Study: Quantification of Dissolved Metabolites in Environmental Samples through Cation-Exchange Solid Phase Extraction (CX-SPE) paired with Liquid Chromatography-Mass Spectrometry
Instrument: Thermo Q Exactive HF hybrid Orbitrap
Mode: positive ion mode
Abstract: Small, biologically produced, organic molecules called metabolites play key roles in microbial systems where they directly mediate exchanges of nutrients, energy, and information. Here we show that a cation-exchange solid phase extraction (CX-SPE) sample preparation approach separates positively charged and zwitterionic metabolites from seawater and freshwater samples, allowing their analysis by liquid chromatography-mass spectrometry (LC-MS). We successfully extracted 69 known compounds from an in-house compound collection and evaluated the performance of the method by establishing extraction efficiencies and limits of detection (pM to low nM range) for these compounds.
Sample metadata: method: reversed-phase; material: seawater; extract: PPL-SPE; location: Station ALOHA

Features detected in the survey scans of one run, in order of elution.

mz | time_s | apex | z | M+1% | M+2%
94.546 | 553 | 1.2e5 | - | - | -
286.201 | 553 | 2.7e5 | 1 | 16 | -
188.564 | 554 | 4.8e5 | - | - | -
102.092 | 554 | 1.6e5 | - | - | -
253.122 | 556 | 9.8e4 | - | - | -
209.077 | 556 | 1.4e5 | - | - | -
333.206 | 557 | 6.5e4 | - | - | -
102.092 | 557 | 1.8e5 | - | - | -
135.097 | 558 | 3.3e5 | 1 | 16 | -
315.191 | 558 | 1.2e5 | - | - | -
460.270 | 558 | 7.2e4 | - | - | -
360.249 | 558 | 9.9e4 | - | - | -
460.195 | 558 | 1.3e5 | 1 | 26 | -
94.546 | 559 | 1.0e5 | - | - | -
348.217 | 560 | 6.9e4 | - | - | -
272.259 | 560 | 4.5e5 | 1 | 15 | -
102.092 | 560 | 1.8e5 | - | - | -
95.050 | 561 | 4.3e5 | - | - | -
111.021 | 561 | 3.3e5 | - | - | -
304.191 | 562 | 1.6e5 | 1 | 18 | -
262.547 | 562 | 1.3e5 | - | - | -
124.041 | 562 | 1.2e5 | - | - | -
274.036 | 562 | 7.0e4 | - | - | -
418.238 | 562 | 6.9e4 | - | - | -
498.176 | 562 | 1.3e5 | 1 | 26 | -
263.546 | 562 | 1.0e5 | 2 | 26 | -
278.248 | 562 | 2.4e5 | - | - | -
275.104 | 562 | 7.7e4 | - | - | -
242.177 | 563 | 9.7e4 | - | - | -
298.180 | 563 | 7.4e4 | - | - | -
143.011 | 564 | 2.8e5 | - | - | -
257.168 | 564 | 1.5e5 | 1 | 15 | -
110.521 | 565 | 9.3e4 | - | - | -
348.217 | 565 | 3.3e5 | 1 | 23 | -
288.254 | 565 | 2.5e5 | 1 | 16 | -
170.097 | 565 | 2.1e5 | 1 | 13 | -
331.191 | 566 | 6.7e4 | - | - | -
383.060 | 566 | 1.3e5 | - | - | -
102.092 | 567 | 1.9e5 | - | - | -
188.564 | 567 | 4.5e5 | - | - | -
437.175 | 567 | 1.2e5 | 1 | 39 | -
301.180 | 567 | 1.9e5 | 1 | 22 | -
392.243 | 568 | 3.1e5 | 1 | 23 | -
472.213 | 568 | 1.3e5 | 1 | 38 | -
111.021 | 568 | 3.1e5 | - | - | -
488.226 | 568 | 3.7e5 | 1 | 26 | -
95.050 | 568 | 3.7e5 | - | - | -
188.564 | 569 | 4.4e5 | - | - | -
447.199 | 569 | 9.2e4 | - | - | -
111.021 | 570 | 3.3e5 | - | - | -
410.052 | 570 | 1.4e5 | 1 | 21 | -
436.270 | 570 | 1.1e5 | 1 | 31 | -
410.160 | 571 | 7.7e4 | 1 | 34 | -
265.180 | 571 | 9.2e4 | - | - | -
332.041 | 571 | 6.6e4 | - | - | -
480.296 | 572 | 7.0e4 | - | - | -
524.323 | 572 | 6.5e4 | - | - | -
209.077 | 573 | 1.4e5 | - | - | -
315.196 | 573 | 1.5e5 | 1 | 24 | -
430.202 | 574 | 2.9e5 | 1 | 32 | -
223.064 | 574 | 2.3e5 | - | - | -
102.092 | 574 | 1.9e5 | - | - | -
267.091 | 574 | 1.5e5 | 2 | 43 | -
297.083 | 574 | 9.9e4 | - | - | -
214.253 | 574 | 8.6e4 | - | - | -
568.349 | 574 | 8.3e4 | 1 | 27 | -
319.133 | 574 | 8.2e4 | - | - | -
337.075 | 574 | 8.5e4 | - | - | -
218.050 | 574 | 7.7e4 | - | - | -
247.596 | 575 | 1.6e5 | 2 | 32 | -
197.537 | 575 | 8.3e4 | - | - | -
135.081 | 575 | 7.0e4 | - | - | -
437.194 | 575 | 3.2e5 | 1 | 25 | -
514.317 | 575 | 2.5e5 | 1 | 31 | -
268.110 | 575 | 1.4e5 | 2 | 31 | -
612.375 | 575 | 8.0e4 | 1 | 41 | -
488.099 | 575 | 7.4e4 | - | - | -
111.021 | 575 | 3.5e5 | - | - | -
119.086 | 575 | 1.5e5 | - | - | -
281.139 | 575 | 9.2e4 | - | - | -
453.168 | 575 | 8.7e4 | 1 | 33 | -
303.196 | 576 | 9.6e4 | - | - | -
297.243 | 576 | 7.9e4 | - | - | -
440.171 | 577 | 7.7e4 | - | - | -
124.041 | 577 | 1.3e5 | - | - | -
352.155 | 577 | 1.1e5 | - | - | -
277.217 | 577 | 1.1e5 | 1 | 18 | -
329.215 | 578 | 7.7e4 | - | - | -
95.050 | 578 | 3.9e5 | - | - | -
297.073 | 578 | 1.9e5 | 1 | 18 | -
534.255 | 579 | 2.0e5 | 1 | 29 | -
517.229 | 579 | 1.0e5 | 1 | 34 | -
562.287 | 579 | 9.6e4 | - | - | -
327.159 | 580 | 1.5e5 | 1 | 18 | -
318.215 | 581 | 6.8e4 | - | - | -
359.128 | 581 | 8.2e4 | - | - | -
468.166 | 582 | 8.5e4 | - | - | -
488.207 | 582 | 6.8e4 | 1 | 31 | -
404.265 | 582 | 1.2e5 | - | - | -
94.546 | 583 | 1.3e5 | - | - | -
256.227 | 583 | 1.0e5 | - | - | -
295.227 | 583 | 7.3e4 | - | - | -
111.021 | 583 | 3.2e5 | - | - | -
355.238 | 583 | 3.1e5 | 1 | 23 | -
209.077 | 583 | 1.7e5 | - | - | -
281.248 | 583 | 1.5e5 | - | - | -
219.138 | 583 | 1.3e5 | 2 | 18 | -
95.050 | 584 | 4.5e5 | - | - | -
274.090 | 584 | 1.7e5 | 2 | 26 | -
391.285 | 584 | 1.5e5 | - | - | -
299.258 | 584 | 1.3e5 | - | - | -
291.253 | 584 | 2.2e5 | 1 | 23 | -
102.092 | 584 | 2.0e5 | - | - | -
313.235 | 584 | 1.3e5 | - | - | -
347.128 | 584 | 6.5e4 | - | - | -
337.105 | 584 | 4.9e5 | 1 | 19 | -
308.280 | 584 | 3.9e5 | 1 | 19 | -
279.207 | 584 | 3.4e5 | 1 | 16 | -
332.149 | 584 | 2.4e5 | 1 | 26 | -
315.123 | 584 | 1.9e5 | 1 | 28 | -
167.549 | 584 | 1.8e5 | - | - | -
336.311 | 584 | 1.0e5 | - | - | -
474.210 | 585 | 3.5e5 | 1 | 28 | -
360.181 | 585 | 3.0e5 | 1 | 22 | -
410.160 | 585 | 9.0e4 | - | - | -
102.092 | 585 | 2.1e5 | - | - | -
488.099 | 586 | 1.1e5 | 1 | 33 | -
430.202 | 586 | 1.9e5 | 1 | 36 | -
335.279 | 586 | 3.0e5 | 1 | 18 | -
357.261 | 586 | 1.2e5 | - | - | -
230.248 | 587 | 8.4e4 | - | - | -
239.623 | 587 | 1.7e5 | 2 | 32 | -
437.175 | 587 | 9.3e4 | 1 | 39 | -
380.337 | 587 | 9.3e4 | - | - | -
472.213 | 587 | 8.1e4 | 1 | 31 | -
458.197 | 587 | 6.6e4 | - | - | -
332.280 | 587 | 1.9e5 | - | - | -
379.306 | 587 | 1.4e5 | 1 | 34 | -
337.235 | 588 | 7.1e4 | - | - | -
424.364 | 588 | 7.0e4 | - | - | -
331.230 | 588 | 3.4e5 | 1 | 19 | -
279.232 | 588 | 1.6e5 | 1 | 25 | -
297.243 | 588 | 1.6e5 | 1 | 20 | -
315.253 | 588 | 1.6e5 | - | - | -
401.288 | 588 | 1.6e5 | 1 | 26 | -
218.130 | 588 | 1.1e5 | - | - | -
356.280 | 588 | 8.8e4 | - | - | -
222.553 | 588 | 6.6e4 | - | - | -
440.359 | 589 | 3.8e5 | 1 | 22 | -
276.913 | 589 | 1.6e5 | - | - | -
209.077 | 589 | 1.6e5 | - | - | -
287.201 | 589 | 6.4e4 | - | - | -
299.034 | 589 | 1.1e5 | - | - | -
484.385 | 590 | 1.1e5 | 1 | 26 | -
111.021 | 590 | 3.2e5 | - | - | -
299.258 | 590 | 1.5e5 | 1 | 21 | -
219.138 | 590 | 8.8e4 | - | - | -
281.248 | 590 | 7.3e4 | - | - | -
303.232 | 590 | 7.3e4 | - | - | -
102.092 | 592 | 1.9e5 | - | - | -
352.155 | 592 | 6.9e4 | - | - | -
267.172 | 593 | 6.8e4 | - | - | -
410.052 | 593 | 7.5e4 | - | - | -
103.032 | 593 | 2.2e5 | - | - | -
188.564 | 594 | 4.9e5 | - | - | -
102.092 | 594 | 1.9e5 | - | - | -
95.044 | 594 | 1.7e5 | - | - | -
200.201 | 594 | 1.2e5 | - | - | -
442.202 | 595 | 2.2e5 | 1 | 39 | -
314.184 | 595 | 1.3e5 | 1 | 19 | -
135.097 | 595 | 1.6e5 | - | - | -
313.180 | 595 | 9.5e4 | - | - | -
470.233 | 595 | 6.4e4 | 1 | 42 | -
502.242 | 595 | 1.9e5 | 1 | 28 | -
371.093 | 596 | 3.9e5 | - | - | -
111.021 | 596 | 2.9e5 | - | - | -
461.215 | 596 | 7.3e4 | - | - | -
209.077 | 597 | 1.7e5 | - | - | -
372.096 | 597 | 1.1e5 | - | - | -
468.166 | 597 | 7.8e4 | - | - | -
430.202 | 597 | 2.9e5 | 1 | 27 | -
267.091 | 598 | 7.1e4 | - | - | -
315.253 | 598 | 1.3e5 | 1 | 19 | -
239.623 | 598 | 7.8e4 | - | - | -
192.062 | 599 | 1.5e5 | - | - | -
302.306 | 599 | 1.9e5 | 1 | 25 | -
167.994 | 599 | 1.5e5 | - | - | -
222.551 | 599 | 6.4e4 | - | - | -
274.036 | 600 | 2.7e5 | 1 | 15 | -
95.050 | 600 | 3.3e5 | - | - | -
169.009 | 601 | 7.8e4 | - | - | -
218.102 | 601 | 1.0e5 | 2 | 28 | -
440.175 | 601 | 8.3e4 | - | - | -
95.050 | 602 | 3.4e5 | - | - | -
458.197 | 602 | 1.9e5 | 1 | 34 | -
166.065 | 603 | 1.2e5 | - | - | -
380.149 | 603 | 1.4e5 | 1 | 21 | -
94.546 | 603 | 1.1e5 | - | - | -
408.181 | 604 | 7.6e4 | - | - | -
536.244 | 604 | 6.5e4 | - | - | -
285.112 | 606 | 2.5e5 | 1 | 18 | -
488.226 | 607 | 3.3e5 | 1 | 25 | 6
371.093 | 608 | 3.3e5 | 1 | 22 | 9
336.253 | 608 | 8.1e4 | - | - | -
447.199 | 608 | 7.4e4 | - | - | -
255.232 | 608 | 1.1e5 | - | - | -
347.215 | 609 | 2.3e5 | 1 | 22 | -
102.092 | 609 | 1.6e5 | - | - | -
111.021 | 609 | 3.0e5 | - | - | -
325.238 | 610 | 7.6e4 | - | - | -
279.232 | 611 | 7.7e4 | - | - | -
258.279 | 611 | 1.8e5 | 1 | 17 | -
188.564 | 611 | 3.9e5 | - | - | -
102.092 | 612 | 1.7e5 | - | - | -
111.021 | 612 | 2.9e5 | - | - | -
94.546 | 613 | 1.3e5 | - | - | -
536.244 | 614 | 7.4e4 | - | - | -
319.227 | 614 | 2.9e5 | 1 | 26 | -
147.044 | 614 | 7.9e4 | - | - | -
219.607 | 614 | 7.3e4 | - | - | -
221.117 | 614 | 1.4e5 | - | - | -
259.169 | 614 | 6.5e4 | - | - | -
95.050 | 615 | 3.1e5 | - | - | -
458.197 | 615 | 1.4e5 | - | - | -
188.564 | 615 | 4.0e5 | - | - | -
313.228 | 616 | 7.4e4 | - | - | -
442.202 | 616 | 1.6e5 | 1 | 36 | -
399.251 | 617 | 2.7e5 | 1 | 21 | -
102.533 | 617 | 4.6e5 | - | - | -
318.301 | 617 | 1.5e5 | 1 | 28 | -
124.041 | 617 | 1.1e5 | - | - | -
319.040 | 618 | 6.8e4 | - | - | -
322.296 | 618 | 1.9e5 | 1 | 17 | -
358.980 | 618 | 9.9e4 | - | - | -
305.269 | 619 | 1.4e5 | - | - | -
148.025 | 619 | 1.2e5 | - | - | -
309.206 | 619 | 8.9e4 | - | - | -
261.243 | 619 | 6.9e4 | - | - | -
163.076 | 620 | 1.8e5 | - | - | -
209.077 | 620 | 1.5e5 | - | - | -
365.136 | 620 | 1.2e5 | 1 | 18 | -
388.212 | 620 | 9.3e4 | - | - | -
343.154 | 620 | 9.2e4 | 1 | 31 | -
380.150 | 621 | 1.1e5 | - | - | -
312.254 | 622 | 7.1e4 | - | - | -
293.175 | 622 | 1.3e5 | - | - | -
356.280 | 622 | 9.9e4 | - | - | -
470.197 | 623 | 9.0e4 | - | - | -
442.202 | 623 | 1.9e5 | 1 | 25 | -
124.041 | 623 | 1.1e5 | - | - | -
430.244 | 623 | 8.5e4 | - | - | -
275.201 | 623 | 7.7e4 | - | - | -
111.021 | 624 | 3.2e5 | - | - | -
536.244 | 624 | 6.3e4 | - | - | -
271.227 | 624 | 3.4e5 | 1 | 21 | -
102.092 | 624 | 1.7e5 | - | - | -
162.547 | 624 | 6.8e4 | - | - | -
397.232 | 626 | 2.0e5 | 1 | 31 | -
219.175 | 626 | 2.1e5 | 1 | 18 | -
380.078 | 627 | 9.6e4 | - | - | -
249.185 | 627 | 2.8e5 | 1 | 19 | -
293.211 | 627 | 1.6e5 | 1 | 19 | -
111.021 | 628 | 3.1e5 | - | - | -
502.242 | 629 | 2.2e5 | 1 | 26 | -
124.041 | 629 | 1.0e5 | - | - | -
198.602 | 629 | 6.5e4 | - | - | -
388.104 | 629 | 6.4e4 | - | - | -
95.050 | 630 | 3.0e5 | - | - | -
461.215 | 630 | 7.0e4 | - | - | -
111.021 | 631 | 3.0e5 | - | - | -
188.564 | 631 | 3.9e5 | - | - | -
140.021 | 632 | 4.8e5 | - | - | -
327.253 | 632 | 2.5e5 | 1 | 22 | -
347.212 | 632 | 1.2e5 | 1 | 33 | -
556.443 | 633 | 2.2e5 | 1 | 39 | -
600.469 | 633 | 9.0e4 | 1 | 36 | -
512.417 | 633 | 4.2e5 | 1 | 29 | -
327.078 | 633 | 3.9e5 | 1 | 24 | -
372.136 | 633 | 1.2e5 | - | - | -
299.258 | 633 | 7.1e4 | - | - | -
468.390 | 634 | 5.2e5 | 1 | 26 | -
424.364 | 634 | 4.8e5 | 1 | 24 | -
407.051 | 634 | 3.6e5 | - | - | -
406.057 | 634 | 2.2e5 | - | - | -
336.311 | 634 | 1.7e5 | - | - | -
437.215 | 634 | 1.4e5 | 1 | 23 | -
116.015 | 634 | 1.2e5 | - | - | -
281.248 | 634 | 8.4e4 | - | - | -
295.227 | 634 | 1.2e5 | - | - | -
429.319 | 634 | 6.7e4 | - | - | -
188.564 | 635 | 3.9e5 | - | - | -
311.164 | 635 | 1.2e5 | 1 | 23 | -
380.337 | 635 | 3.6e5 | 1 | 20 | -
363.311 | 635 | 7.7e4 | - | - | -
408.054 | 635 | 8.7e4 | - | - | -
447.268 | 635 | 8.1e4 | - | - | -
269.190 | 636 | 1.4e5 | - | - | -
95.050 | 636 | 2.9e5 | - | - | -
188.564 | 636 | 3.5e5 | - | - | -
293.211 | 636 | 1.3e5 | 1 | 25 | -
288.232 | 637 | 1.6e5 | 1 | 20 | -
269.248 | 637 | 6.5e4 | - | - | -
111.021 | 637 | 3.0e5 | - | - | -
102.092 | 637 | 1.8e5 | - | - | -
209.077 | 637 | 1.4e5 | - | - | -
453.258 | 637 | 8.1e4 | - | - | -
233.194 | 638 | 3.9e5 | 1 | 14 | -
188.564 | 640 | 3.8e5 | - | - | -
184.003 | 640 | 1.4e5 | - | - | -
279.159 | 640 | 4.6e5 | 1 | 19 | -
343.154 | 640 | 4.4e5 | 1 | 22 | -
388.212 | 640 | 4.1e5 | 1 | 25 | -
324.217 | 640 | 1.4e5 | 1 | 18 | -
105.034 | 640 | 1.0e5 | - | - | -
486.192 | 640 | 7.7e4 | - | - | -
365.136 | 640 | 5.3e5 | 1 | 23 | -
360.181 | 640 | 2.9e5 | 1 | 27 | -
480.336 | 641 | 8.6e4 | 2 | 60 | -
219.607 | 641 | 9.3e4 | - | - | -
556.443 | 641 | 8.0e4 | 1 | 34 | -
277.180 | 642 | 1.2e5 | - | - | -
402.250 | 642 | 8.6e4 | - | - | -
111.021 | 642 | 3.3e5 | - | - | -
512.417 | 642 | 1.2e5 | 1 | 28 | -
458.322 | 642 | 9.3e4 | 2 | 59 | -
301.141 | 643 | 1.3e5 | - | - | -
468.390 | 643 | 1.3e5 | 1 | 35 | -
205.086 | 643 | 7.7e4 | - | - | -
436.310 | 643 | 6.9e4 | - | - | -
271.206 | 643 | 2.2e5 | 1 | 18 | -
228.232 | 643 | 1.2e5 | - | - | -
285.112 | 643 | 9.8e4 | - | - | -
424.364 | 643 | 1.7e5 | 1 | 27 | -
124.041 | 643 | 1.1e5 | - | - | -
380.338 | 644 | 1.7e5 | 1 | 25 | -
319.285 | 644 | 1.1e5 | - | - | -
678.480 | 644 | 6.8e4 | - | - | -
336.311 | 645 | 1.9e5 | 1 | 31 | -
341.267 | 645 | 7.4e4 | - | - | -
363.311 | 645 | 7.0e4 | - | - | -
168.016 | 646 | 5.3e5 | - | - | -
634.454 | 646 | 6.6e4 | 1 | 46 | -
275.258 | 646 | 1.1e5 | - | - | -
590.427 | 646 | 8.6e4 | 1 | 40 | -
211.581 | 646 | 6.6e4 | - | - | -
292.285 | 646 | 6.3e4 | - | - | -
347.212 | 646 | 3.8e5 | 1 | 24 | -
475.298 | 646 | 7.0e4 | - | - | -
502.375 | 647 | 9.9e4 | 1 | 28 | -
546.401 | 647 | 9.8e4 | - | - | -
115.016 | 647 | 1.6e5 | - | - | -
414.322 | 648 | 1.6e5 | 1 | 33 | -
420.290 | 648 | 1.1e5 | 1 | 39 | -
370.296 | 649 | 2.0e5 | - | - | -
458.348 | 649 | 1.1e5 | - | - | -
281.169 | 649 | 7.7e4 | - | - | -
208.117 | 649 | 6.6e4 | - | - | -
296.230 | 649 | 1.4e5 | - | - | -
375.251 | 650 | 6.8e4 | - | - | -
238.199 | 650 | 6.4e4 | - | - | -
332.295 | 651 | 1.1e5 | - | - | -
333.106 | 651 | 1.1e5 | - | - | -
365.230 | 651 | 9.8e4 | - | - | -
388.306 | 651 | 7.0e4 | - | - | -
94.546 | 651 | 1.1e5 | - | - | -
360.275 | 651 | 3.5e5 | 1 | 25 | -
411.094 | 651 | 2.4e5 | 1 | 23 | 16
297.083 | 651 | 2.0e5 | - | - | -
223.064 | 651 | 1.7e5 | - | - | -
406.139 | 651 | 1.6e5 | - | - | -
434.170 | 651 | 1.0e5 | - | - | -
326.269 | 651 | 8.2e4 | - | - | -
188.564 | 652 | 4.1e5 | - | - | -
371.102 | 652 | 1.1e5 | - | - | -
190.072 | 652 | 8.7e4 | - | - | -
267.175 | 653 | 1.8e5 | - | - | -
114.017 | 653 | 2.8e5 | - | - | -
548.244 | 653 | 6.8e4 | 1 | 34 | -
95.050 | 654 | 2.6e5 | - | - | -
254.248 | 654 | 6.4e4 | - | - | -
288.939 | 654 | 8.1e4 | - | - | -
570.458 | 654 | 1.7e5 | 1 | 32 | -
526.432 | 655 | 3.8e5 | 1 | 33 | -
232.170 | 655 | 7.9e4 | - | - | -
351.100 | 656 | 8.2e4 | 1 | 31 | -
465.379 | 656 | 7.2e4 | - | - | -
205.086 | 656 | 3.0e5 | 1 | 13 | -
332.965 | 656 | 2.2e5 | 1 | 15 | 21
412.249 | 656 | 1.4e5 | 1 | 23 | -
330.170 | 656 | 7.8e4 | - | - | -
217.075 | 656 | 7.4e4 | - | - | -
190.050 | 657 | 2.3e5 | 1 | 11 | -
343.097 | 657 | 1.1e5 | - | - | -
443.335 | 657 | 1.4e5 | 1 | 27 | -
421.353 | 657 | 8.8e4 | - | - | -
121.029 | 657 | 7.2e4 | - | - | -
487.361 | 657 | 7.0e4 | - | - | -
297.243 | 657 | 2.3e5 | 1 | 24 | -
271.206 | 657 | 8.1e4 | - | - | -
199.014 | 657 | 6.7e4 | - | - | -
